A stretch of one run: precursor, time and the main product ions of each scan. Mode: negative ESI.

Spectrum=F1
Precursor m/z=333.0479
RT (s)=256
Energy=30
{59.014, 39} {96.959, 23} {130.999, 18} {173.019, 21} {174.996, 65}
{212.940, 17} {217.002, 17} {217.008, 17} {241.007, 49} {272.960, 19}
{296.961, 13} {314.968, 7} {333.048, 100}
END

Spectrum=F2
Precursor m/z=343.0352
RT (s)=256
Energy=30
{59.015, 53} {130.089, 8} {157.032, 15} {201.026, 100} {216.954, 3}
{283.262, 19}
END

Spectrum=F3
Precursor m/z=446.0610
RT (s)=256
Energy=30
{130.085, 22} {288.074, 100} {288.094, 10}
END

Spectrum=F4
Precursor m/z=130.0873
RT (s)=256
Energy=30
{44.999, 39} {130.087, 100}
END

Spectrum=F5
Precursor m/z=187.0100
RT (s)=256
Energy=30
{44.999, 34} {59.016, 83} {99.020, 100} {160.023, 18}
END

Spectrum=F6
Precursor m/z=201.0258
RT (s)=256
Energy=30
{59.014, 100} {157.032, 1}
END

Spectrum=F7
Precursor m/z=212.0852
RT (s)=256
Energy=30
{59.016, 21} {130.085, 100} {130.095, 16} {141.000, 16}
END

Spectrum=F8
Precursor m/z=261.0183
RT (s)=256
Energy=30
{130.085, 100}
END

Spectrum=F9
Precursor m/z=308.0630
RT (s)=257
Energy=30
{61.993, 17} {130.089, 25} {230.036, 100} {272.040, 60}
END

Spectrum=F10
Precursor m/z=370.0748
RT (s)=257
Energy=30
{130.085, 27} {130.096, 27} {288.068, 60} {288.079, 100}
END

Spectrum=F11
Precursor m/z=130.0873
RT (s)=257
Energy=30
{130.084, 100}
END

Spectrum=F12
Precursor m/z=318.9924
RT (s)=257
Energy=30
{59.013, 17} {161.018, 57} {174.992, 20} {176.966, 100}
END

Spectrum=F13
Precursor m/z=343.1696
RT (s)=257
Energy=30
{59.015, 69} {130.090, 14} {157.037, 35} {201.024, 100} {283.257, 8}
END

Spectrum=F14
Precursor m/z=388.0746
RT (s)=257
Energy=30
{210.059, 100} {212.078, 88} {256.981, 83} {284.053, 87} {288.089, 59}
END

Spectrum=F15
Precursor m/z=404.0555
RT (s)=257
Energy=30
{272.967, 100} {288.080, 9} {300.944, 27} {300.961, 55} {368.035, 10}
END

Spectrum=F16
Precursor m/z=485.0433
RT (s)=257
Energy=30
{130.089, 13} {201.028, 100} {343.022, 27} {343.048, 14} {343.181, 28}
{358.980, 14}
END

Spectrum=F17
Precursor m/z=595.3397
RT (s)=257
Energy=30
{595.298, 12} {595.333, 100}
END

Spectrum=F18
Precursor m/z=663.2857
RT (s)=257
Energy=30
{130.088, 8} {171.009, 16} {663.289, 100}
END

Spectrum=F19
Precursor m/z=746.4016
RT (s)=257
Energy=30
{746.407, 100} {746.447, 3} {746.532, 2}
END

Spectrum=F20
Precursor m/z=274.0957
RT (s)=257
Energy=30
{59.021, 5} {130.087, 100} {223.134, 10} {223.936, 21} {225.257, 21}
{225.276, 21} {226.063, 32} {227.064, 32} {227.236, 11}
END

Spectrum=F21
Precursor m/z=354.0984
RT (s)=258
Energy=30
{59.015, 12} {130.088, 37} {272.096, 100}
END

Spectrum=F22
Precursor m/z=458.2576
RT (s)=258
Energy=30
{130.093, 100} {428.247, 91}
END

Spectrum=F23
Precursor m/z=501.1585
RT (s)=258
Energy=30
{59.014, 8} {130.092, 12} {201.024, 63} {217.002, 100} {272.105, 29}
{343.174, 20} {359.013, 98} {359.153, 54}
END

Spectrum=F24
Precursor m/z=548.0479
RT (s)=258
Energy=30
{130.085, 20} {406.039, 18} {470.014, 96} {511.930, 100} {512.037, 80}
{512.061, 20}
END

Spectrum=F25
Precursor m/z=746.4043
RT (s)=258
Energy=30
{217.003, 1} {686.418, 2} {746.410, 100}
END

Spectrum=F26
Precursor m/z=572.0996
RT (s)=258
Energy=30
{130.085, 36} {217.009, 11} {272.092, 12} {272.100, 8} {288.075, 51}
{430.078, 100} {430.091, 42} {454.034, 22} {468.192, 33} {469.005, 11}
{485.255, 32} {509.997, 12} {527.036, 18} {553.997, 24}
END

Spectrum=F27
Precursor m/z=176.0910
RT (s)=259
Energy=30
{59.015, 100}
END

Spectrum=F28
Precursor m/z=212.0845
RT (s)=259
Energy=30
{76.968, 12} {94.980, 16} {128.068, 6} {130.088, 100}
END

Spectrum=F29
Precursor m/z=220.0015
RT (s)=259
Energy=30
{59.014, 100} {61.022, 51} {61.987, 38}
END

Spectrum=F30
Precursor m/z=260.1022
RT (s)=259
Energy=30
{147.046, 100} {164.065, 91}
END

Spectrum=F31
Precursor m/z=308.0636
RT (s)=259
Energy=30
{230.027, 100} {230.041, 21}
END

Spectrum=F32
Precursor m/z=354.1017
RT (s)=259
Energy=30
{59.012, 24} {130.089, 100} {176.971, 14} {272.104, 34}
END

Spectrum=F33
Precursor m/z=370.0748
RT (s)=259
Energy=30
{130.089, 100} {228.062, 8} {288.079, 35}
END

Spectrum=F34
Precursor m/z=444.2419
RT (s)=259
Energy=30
{172.104, 3} {186.124, 12} {301.031, 8} {357.213, 21} {400.211, 9}
{414.236, 100} {444.244, 55}
END

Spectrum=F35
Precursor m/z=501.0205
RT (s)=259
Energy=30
{217.003, 100} {343.163, 20} {359.013, 72} {359.133, 10} {359.151, 15}
END

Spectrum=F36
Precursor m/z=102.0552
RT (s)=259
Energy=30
{42.000, 100}
END

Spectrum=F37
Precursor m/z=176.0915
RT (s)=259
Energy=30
{59.014, 100}
END

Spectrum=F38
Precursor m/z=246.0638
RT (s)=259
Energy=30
{59.016, 39} {98.977, 100}
END

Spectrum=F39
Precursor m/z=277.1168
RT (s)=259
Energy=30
{59.015, 100} {72.048, 88} {74.027, 22} {98.023, 52} {116.035, 42}
{160.016, 33}
END

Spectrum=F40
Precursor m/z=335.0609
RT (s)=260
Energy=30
{59.016, 13} {88.037, 56} {88.045, 12} {129.061, 19} {146.081, 54}
{146.094, 10} {218.012, 12} {218.101, 100}
END

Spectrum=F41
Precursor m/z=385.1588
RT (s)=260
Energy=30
{59.012, 10} {59.019, 16} {103.056, 10} {164.066, 100}
END

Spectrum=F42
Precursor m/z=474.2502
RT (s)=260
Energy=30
{130.088, 17} {430.219, 16} {430.244, 32} {474.256, 100}
END

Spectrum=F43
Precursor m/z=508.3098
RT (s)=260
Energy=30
{508.292, 40} {508.323, 100}
END

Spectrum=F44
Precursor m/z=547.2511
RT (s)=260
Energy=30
{547.252, 100}
END

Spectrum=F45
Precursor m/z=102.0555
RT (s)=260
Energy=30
{42.001, 100}
END

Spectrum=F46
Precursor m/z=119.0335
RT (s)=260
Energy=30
{59.014, 100}
END

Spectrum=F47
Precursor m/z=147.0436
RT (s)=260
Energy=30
{43.019, 100}
END

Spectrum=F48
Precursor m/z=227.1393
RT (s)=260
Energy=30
{114.056, 13} {130.083, 28} {131.092, 100}
END

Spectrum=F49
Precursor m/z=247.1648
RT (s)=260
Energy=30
{130.088, 100}
END

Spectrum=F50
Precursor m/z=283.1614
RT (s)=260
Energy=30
{59.015, 31} {72.010, 5} {130.087, 100} {148.046, 12} {149.013, 16}
END

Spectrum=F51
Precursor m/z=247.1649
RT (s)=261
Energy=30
{130.087, 100}
END

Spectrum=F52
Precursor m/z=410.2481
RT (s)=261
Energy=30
{58.833, 1} {59.014, 100} {130.087, 28} {176.093, 8}
END

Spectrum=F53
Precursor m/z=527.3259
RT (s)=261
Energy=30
{59.014, 49} {176.091, 100} {527.327, 2}
END

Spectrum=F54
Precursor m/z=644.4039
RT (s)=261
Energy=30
{59.014, 10} {176.092, 100}
END

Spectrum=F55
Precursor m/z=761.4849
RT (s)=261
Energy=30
{59.014, 4} {176.092, 100} {293.171, 14}
END

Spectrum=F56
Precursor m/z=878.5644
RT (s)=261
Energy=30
{59.014, 1} {176.092, 100} {293.169, 46} {410.250, 7} {527.315, 2}
{527.331, 6}
END

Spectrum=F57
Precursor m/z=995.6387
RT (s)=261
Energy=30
{176.092, 60} {293.170, 58} {293.203, 2} {410.249, 17} {527.330, 100}
{527.404, 1} {644.391, 6} {644.417, 12} {761.503, 2}
END

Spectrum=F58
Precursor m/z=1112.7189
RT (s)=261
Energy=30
{176.091, 23} {293.169, 22} {410.243, 9} {410.263, 3} {527.326, 100}
{644.403, 71} {761.486, 58} {878.562, 2} {878.595, 5}
END

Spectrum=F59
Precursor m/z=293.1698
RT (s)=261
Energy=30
{59.015, 100}
END

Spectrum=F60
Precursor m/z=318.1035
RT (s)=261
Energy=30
{59.014, 100} {157.038, 18} {201.026, 38}
END

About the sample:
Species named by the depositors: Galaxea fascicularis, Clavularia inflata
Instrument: ABI Sciex 6600 TripleTOF
Study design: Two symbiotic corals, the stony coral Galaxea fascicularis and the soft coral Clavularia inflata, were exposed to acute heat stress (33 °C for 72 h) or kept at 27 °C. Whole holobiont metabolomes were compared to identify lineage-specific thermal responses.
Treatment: heat stress (33 °C)
Method: HILIC, negative mode
Time: 72 h
Material: whole coral holobiont
Study: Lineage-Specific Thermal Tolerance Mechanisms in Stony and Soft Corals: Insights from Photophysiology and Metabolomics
